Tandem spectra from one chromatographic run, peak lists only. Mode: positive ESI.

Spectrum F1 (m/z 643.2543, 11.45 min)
130.163:0.09 | 146.107:0.06 | 163.110:0.10 | 175.103:0.07 | 301.209:0.10 | 384.234:0.07 | 601.027:0.06 | 641.239:0.07 | 641.400:0.07 | 643.250:1.00

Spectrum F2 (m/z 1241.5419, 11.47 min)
301.200:0.05 | 561.249:0.10 | 562.243:0.04 | 593.275:0.06 | 621.268:1.00 | 622.273:0.42 | 623.273:0.04 | 643.245:0.06

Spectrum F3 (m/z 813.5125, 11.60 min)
109.029:0.14 | 149.130:0.14 | 327.225:0.17 | 335.263:0.18 | 519.297:0.56 | 521.292:0.13 | 535.289:0.31 | 536.293:0.18 | 537.317:0.13 | 813.508:1.00

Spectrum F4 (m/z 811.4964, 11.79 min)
200.954:0.15 | 226.951:0.10 | 265.962:0.11 | 315.195:0.10 | 371.226:0.09 | 519.295:0.47 | 520.296:0.10 | 533.275:0.11 | 534.278:0.10 | 811.493:1.00

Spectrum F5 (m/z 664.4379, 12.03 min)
133.108:0.09 | 154.025:0.09 | 154.995:0.09 | 210.122:0.11 | 258.910:0.10 | 385.238:0.09 | 393.304:0.12 | 426.886:0.10 | 661.364:0.09 | 664.431:1.00

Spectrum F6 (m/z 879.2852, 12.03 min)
116.055:0.18 | 172.115:0.53 | 173.122:0.14 | 226.951:0.19 | 286.038:0.13 | 288.040:0.10 | 471.105:1.00 | 472.110:0.21 | 473.104:0.44 | 474.096:0.10

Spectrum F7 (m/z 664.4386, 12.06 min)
113.900:0.10 | 121.017:0.11 | 158.971:0.14 | 258.917:0.15 | 271.006:0.12 | 277.005:0.10 | 277.155:0.10 | 441.906:0.11 | 627.420:0.14 | 664.435:1.00

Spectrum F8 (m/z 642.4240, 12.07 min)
115.080:0.06 | 121.013:0.07 | 144.076:0.06 | 171.016:0.09 | 173.016:0.09 | 373.298:0.07 | 378.894:0.07 | 594.371:0.07 | 639.406:0.07 | 642.419:1.00

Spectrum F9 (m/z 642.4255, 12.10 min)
137.007:0.10 | 138.007:0.11 | 174.112:0.09 | 226.947:0.09 | 283.267:0.09 | 392.306:0.13 | 570.851:0.09 | 572.622:0.10 | 640.430:0.11 | 642.419:1.00

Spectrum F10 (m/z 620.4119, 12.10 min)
191.187:0.06 | 226.963:0.04 | 295.944:0.04 | 334.179:0.06 | 347.105:0.04 | 355.085:0.05 | 442.324:0.06 | 443.874:0.07 | 617.433:0.05 | 620.411:1.00

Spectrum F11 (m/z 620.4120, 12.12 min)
180.964:0.05 | 193.119:0.05 | 200.957:0.04 | 240.950:0.05 | 272.203:0.07 | 334.292:0.05 | 489.377:0.04 | 605.319:0.06 | 618.427:0.05 | 620.413:1.00

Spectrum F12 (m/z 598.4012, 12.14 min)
158.970:0.08 | 164.988:0.07 | 179.002:0.07 | 196.977:0.07 | 245.188:0.07 | 362.925:0.08 | 428.891:0.07 | 562.400:0.06 | 592.630:0.08 | 598.395:1.00

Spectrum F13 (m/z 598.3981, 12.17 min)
158.959:0.06 | 179.007:0.05 | 212.175:0.04 | 226.953:0.05 | 394.986:0.05 | 446.238:0.05 | 517.404:0.05 | 589.209:0.05 | 596.493:0.05 | 598.391:1.00

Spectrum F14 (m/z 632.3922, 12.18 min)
149.056:0.24 | 157.100:0.25 | 158.964:0.76 | 226.951:1.00 | 283.050:0.24 | 559.698:0.27 | 598.396:0.68 | 598.904:0.33 | 629.259:0.48 | 630.273:0.28

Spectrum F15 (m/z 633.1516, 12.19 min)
158.962:0.10 | 178.983:0.06 | 226.953:0.22 | 227.903:0.07 | 298.917:0.06 | 598.399:0.06 | 598.902:0.07 | 631.278:0.08 | 631.482:0.06 | 633.150:1.00

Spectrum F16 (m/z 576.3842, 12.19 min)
154.089:0.08 | 199.091:0.05 | 226.053:0.05 | 227.116:0.07 | 479.242:0.05 | 479.351:0.05 | 492.786:0.05 | 523.825:0.05 | 554.845:0.05 | 576.379:1.00

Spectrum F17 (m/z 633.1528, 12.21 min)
158.965:0.13 | 160.081:0.09 | 226.949:0.38 | 284.992:0.08 | 300.181:0.08 | 354.845:0.08 | 362.921:0.09 | 598.388:0.09 | 599.386:0.09 | 633.147:1.00

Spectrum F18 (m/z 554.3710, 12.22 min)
119.916:0.04 | 158.961:0.04 | 175.024:0.05 | 216.915:0.05 | 287.150:0.05 | 300.346:0.04 | 312.832:0.05 | 453.350:0.04 | 454.393:0.06 | 554.370:1.00

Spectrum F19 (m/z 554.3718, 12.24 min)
141.049:0.07 | 216.918:0.05 | 226.957:0.07 | 239.953:0.05 | 348.430:0.05 | 397.839:0.06 | 433.905:0.09 | 515.364:0.06 | 550.694:0.07 | 554.369:1.00

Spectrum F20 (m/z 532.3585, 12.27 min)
129.988:0.09 | 158.965:0.09 | 178.116:0.13 | 226.948:0.12 | 329.238:0.11 | 417.285:0.11 | 513.748:0.09 | 528.866:0.09 | 530.359:0.11 | 532.357:1.00

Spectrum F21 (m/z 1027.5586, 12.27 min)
335.254:0.05 | 519.292:0.07 | 681.337:0.14 | 682.345:0.09 | 798.503:0.07 | 959.571:1.00 | 959.953:0.05 | 960.568:0.53 | 961.579:0.22 | 962.583:0.07

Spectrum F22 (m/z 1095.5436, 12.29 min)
405.131:0.18 | 621.794:0.10 | 681.348:0.35 | 682.345:0.11 | 797.520:0.11 | 798.514:0.10 | 959.571:1.00 | 960.576:0.62 | 961.579:0.39 | 981.554:0.11

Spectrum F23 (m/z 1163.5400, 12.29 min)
305.070:0.13 | 329.242:0.19 | 422.158:0.14 | 443.204:0.18 | 682.355:0.30 | 721.354:0.14 | 959.576:1.00 | 960.572:0.34 | 961.582:0.39 | 981.573:0.27

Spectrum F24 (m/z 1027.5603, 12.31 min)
362.923:0.10 | 375.815:0.09 | 556.859:0.09 | 681.345:0.44 | 682.349:0.26 | 959.562:1.00 | 960.564:0.85 | 961.569:0.19 | 962.568:0.09 | 983.557:0.08

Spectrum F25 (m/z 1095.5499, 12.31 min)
226.944:0.13 | 352.895:0.12 | 362.930:0.15 | 519.298:0.12 | 681.352:0.19 | 681.406:0.10 | 959.565:1.00 | 960.566:0.44 | 961.587:0.33 | 981.543:0.10

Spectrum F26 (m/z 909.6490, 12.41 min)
154.970:0.08 | 158.963:0.22 | 226.950:0.21 | 281.052:0.07 | 362.935:0.11 | 364.934:0.08 | 389.284:0.06 | 430.914:0.14 | 498.899:0.10 | 909.654:1.00

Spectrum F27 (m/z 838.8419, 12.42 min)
158.966:0.76 | 164.812:0.09 | 226.950:1.00 | 227.950:0.14 | 294.938:0.15 | 295.934:0.09 | 362.925:0.47 | 401.931:0.09 | 430.909:0.27 | 817.538:0.11

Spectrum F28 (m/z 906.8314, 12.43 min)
158.966:0.25 | 226.953:1.00 | 228.965:0.10 | 362.920:0.33 | 430.921:0.30 | 431.885:0.11 | 530.823:0.11 | 634.879:0.12 | 651.009:0.10 | 863.387:0.11

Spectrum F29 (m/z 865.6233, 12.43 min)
135.007:0.06 | 158.965:0.10 | 174.109:0.06 | 226.947:0.11 | 252.885:0.06 | 256.970:0.06 | 320.871:0.11 | 598.410:0.08 | 862.989:0.08 | 865.621:1.00

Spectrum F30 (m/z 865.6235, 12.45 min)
158.964:0.14 | 226.952:0.24 | 253.883:0.09 | 253.913:0.09 | 388.845:0.11 | 498.867:0.09 | 506.865:0.09 | 637.475:0.09 | 848.753:0.10 | 865.626:1.00

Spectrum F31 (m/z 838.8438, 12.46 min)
158.964:0.23 | 224.270:0.09 | 226.952:1.00 | 227.963:0.09 | 294.938:0.15 | 354.898:0.09 | 362.925:0.24 | 430.914:0.13 | 558.838:0.12 | 680.468:0.09

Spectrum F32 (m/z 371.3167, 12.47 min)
101.060:1.00 | 105.846:0.11 | 111.045:0.53 | 129.056:0.82 | 130.061:0.15 | 147.066:0.12 | 149.074:0.10 | 267.004:0.10 | 283.278:0.09 | 368.433:0.13

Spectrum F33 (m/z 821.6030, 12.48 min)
158.972:0.07 | 226.950:0.17 | 228.853:0.06 | 319.116:0.08 | 381.680:0.11 | 393.294:0.10 | 430.913:0.10 | 453.033:0.07 | 569.274:0.10 | 821.598:1.00

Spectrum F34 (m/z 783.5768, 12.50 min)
189.013:0.06 | 226.950:0.05 | 393.214:0.05 | 393.298:1.00 | 394.300:0.27 | 413.265:0.66 | 414.270:0.14 | 415.274:0.05

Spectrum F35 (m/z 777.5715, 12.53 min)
150.875:0.08 | 158.964:0.06 | 226.955:0.17 | 271.199:0.06 | 393.298:0.06 | 394.306:0.07 | 412.865:0.07 | 430.908:0.07 | 615.132:0.07 | 777.569:1.00

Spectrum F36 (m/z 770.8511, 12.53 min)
158.964:0.43 | 172.103:0.13 | 173.110:0.13 | 226.951:1.00 | 228.955:0.37 | 294.944:0.18 | 362.937:0.36 | 430.910:0.23 | 491.261:0.17 | 519.294:0.36

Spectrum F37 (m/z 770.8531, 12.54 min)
116.960:0.11 | 145.055:0.10 | 158.967:0.16 | 199.898:0.11 | 221.885:0.10 | 226.953:1.00 | 335.265:0.09 | 362.938:0.17 | 491.260:0.21 | 519.293:0.19

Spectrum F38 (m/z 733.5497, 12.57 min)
158.969:0.11 | 226.951:0.15 | 352.902:0.08 | 393.303:0.36 | 394.293:0.09 | 430.924:0.11 | 524.919:0.07 | 649.385:0.08 | 664.433:0.07 | 733.544:1.00

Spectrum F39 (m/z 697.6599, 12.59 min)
226.954:0.06 | 231.193:0.04 | 311.297:0.07 | 360.144:0.05 | 360.324:1.00 | 360.895:0.05 | 361.329:0.27 | 362.331:0.10 | 479.993:0.05 | 680.479:0.04

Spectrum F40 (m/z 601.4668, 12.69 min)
179.003:0.07 | 179.986:0.07 | 195.110:0.07 | 229.010:0.07 | 248.027:0.07 | 362.934:0.10 | 468.304:0.07 | 475.268:0.07 | 598.430:0.08 | 601.464:1.00

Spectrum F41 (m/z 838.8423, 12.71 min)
129.994:0.08 | 158.962:0.15 | 226.951:1.00 | 253.111:0.10 | 293.678:0.07 | 294.934:0.11 | 362.931:0.17 | 430.920:0.13 | 468.897:0.07 | 547.257:0.08

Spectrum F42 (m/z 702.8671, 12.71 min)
158.963:0.56 | 226.886:0.11 | 226.950:1.00 | 228.951:0.10 | 265.961:0.09 | 294.935:0.15 | 301.219:0.10 | 312.293:0.11 | 362.916:0.17 | 665.447:0.12

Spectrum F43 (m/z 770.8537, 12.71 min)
158.964:0.33 | 174.135:0.12 | 226.952:1.00 | 227.958:0.15 | 294.940:0.15 | 362.925:0.29 | 387.255:0.10 | 430.913:0.23 | 498.924:0.10 | 500.868:0.12

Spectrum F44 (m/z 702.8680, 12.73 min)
116.012:0.09 | 118.148:0.09 | 158.917:0.11 | 158.964:0.72 | 193.885:0.10 | 226.951:1.00 | 228.964:0.12 | 294.935:0.22 | 363.933:0.10 | 430.910:0.12

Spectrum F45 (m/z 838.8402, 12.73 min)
158.966:0.38 | 159.004:0.11 | 194.137:0.12 | 216.932:0.13 | 226.951:1.00 | 227.957:0.18 | 259.823:0.12 | 294.873:0.10 | 362.925:0.40 | 430.913:0.29

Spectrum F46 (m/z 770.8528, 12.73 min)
158.962:0.47 | 160.972:0.09 | 226.950:1.00 | 292.911:0.09 | 305.180:0.11 | 336.923:0.09 | 362.929:0.12 | 366.893:0.08 | 430.903:0.12 | 565.825:0.13

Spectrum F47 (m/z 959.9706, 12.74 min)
158.961:0.34 | 226.950:0.74 | 365.103:0.30 | 681.353:0.40 | 682.343:0.29 | 683.361:1.00 | 684.361:0.43 | 685.355:0.46 | 799.534:0.33 | 800.539:0.42

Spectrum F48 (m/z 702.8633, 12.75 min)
139.827:0.09 | 158.966:0.53 | 226.951:1.00 | 227.955:0.09 | 230.917:0.10 | 261.117:0.10 | 294.938:0.21 | 437.132:0.12 | 498.906:0.10 | 599.398:0.10

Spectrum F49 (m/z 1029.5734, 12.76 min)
226.952:0.27 | 421.131:0.24 | 437.173:0.12 | 555.909:0.12 | 681.343:0.20 | 683.370:0.18 | 684.361:0.19 | 961.578:1.00 | 962.591:0.45 | 963.579:0.31

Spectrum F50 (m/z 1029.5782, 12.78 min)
226.949:0.45 | 242.931:0.18 | 420.890:0.15 | 430.915:0.16 | 681.316:0.16 | 683.346:0.23 | 799.540:0.18 | 961.581:1.00 | 962.592:0.69 | 963.599:0.31

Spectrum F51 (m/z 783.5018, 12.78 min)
127.043:0.10 | 226.954:0.14 | 265.964:0.10 | 335.255:0.13 | 371.176:0.17 | 505.277:0.10 | 519.287:0.17 | 520.288:0.14 | 558.879:0.10 | 783.504:1.00

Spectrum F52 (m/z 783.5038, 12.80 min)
175.024:0.07 | 226.949:0.15 | 242.930:0.09 | 243.081:0.09 | 335.259:0.09 | 362.940:0.08 | 505.279:0.23 | 506.286:0.07 | 519.292:0.33 | 783.498:1.00

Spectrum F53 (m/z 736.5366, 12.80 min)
143.110:0.06 | 158.967:0.14 | 217.819:0.07 | 226.956:0.30 | 351.863:0.06 | 391.292:0.06 | 399.190:0.06 | 734.555:0.06 | 734.717:0.06 | 736.534:1.00

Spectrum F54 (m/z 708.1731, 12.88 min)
158.966:0.08 | 162.043:0.05 | 226.959:0.06 | 282.812:0.05 | 362.934:0.05 | 371.168:0.08 | 374.107:0.05 | 476.661:0.05 | 641.470:0.05 | 708.171:1.00

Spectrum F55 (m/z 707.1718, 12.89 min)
158.966:0.12 | 200.953:0.05 | 226.954:0.17 | 227.960:0.04 | 294.932:0.04 | 329.227:0.04 | 508.959:0.04 | 572.384:0.06 | 684.164:0.05 | 707.168:1.00

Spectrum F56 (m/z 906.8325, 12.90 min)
158.966:0.45 | 174.951:0.11 | 190.973:0.10 | 226.950:1.00 | 227.955:0.17 | 294.940:0.21 | 362.926:0.46 | 430.913:0.45 | 556.858:0.14 | 708.145:0.13

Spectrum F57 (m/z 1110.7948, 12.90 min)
158.968:0.28 | 226.951:1.00 | 294.940:0.22 | 336.924:0.14 | 362.923:0.48 | 430.913:0.54 | 498.905:0.31 | 498.956:0.14 | 566.887:0.21 | 1076.847:0.19

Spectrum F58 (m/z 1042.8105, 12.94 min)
226.952:1.00 | 294.944:0.14 | 329.246:0.12 | 362.926:0.72 | 430.915:0.62 | 469.926:0.14 | 498.895:0.29 | 567.889:0.15 | 568.878:0.13 | 771.498:0.12

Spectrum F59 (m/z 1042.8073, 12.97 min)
158.966:0.37 | 226.951:1.00 | 227.952:0.15 | 362.926:0.36 | 430.914:0.44 | 431.912:0.16 | 498.898:0.21 | 531.868:0.15 | 566.919:0.16 | 772.474:0.20

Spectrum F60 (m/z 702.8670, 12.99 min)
152.092:0.11 | 158.963:0.65 | 219.959:0.10 | 226.952:1.00 | 227.955:0.18 | 228.958:0.11 | 292.963:0.14 | 362.928:0.11 | 498.884:0.11 | 598.886:0.12

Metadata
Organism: Psychotria gracilenta
Instrument: impact
Study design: Leaf extracts of several Rubiaceae species (Psychotria, Palicourea, Coussarea) were profiled by LC-MS for metabolite comparison across species. Samples were run at different dilutions with several biological replicates per species.
Preparation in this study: Plant extracts analysed at 10x, 20x or 100x dilution by LC-MS/MS on a Bruker impact QTOF.
Dose: 10x dilution
Material: plant extract
Dataset: Psychotria Plant Extracts
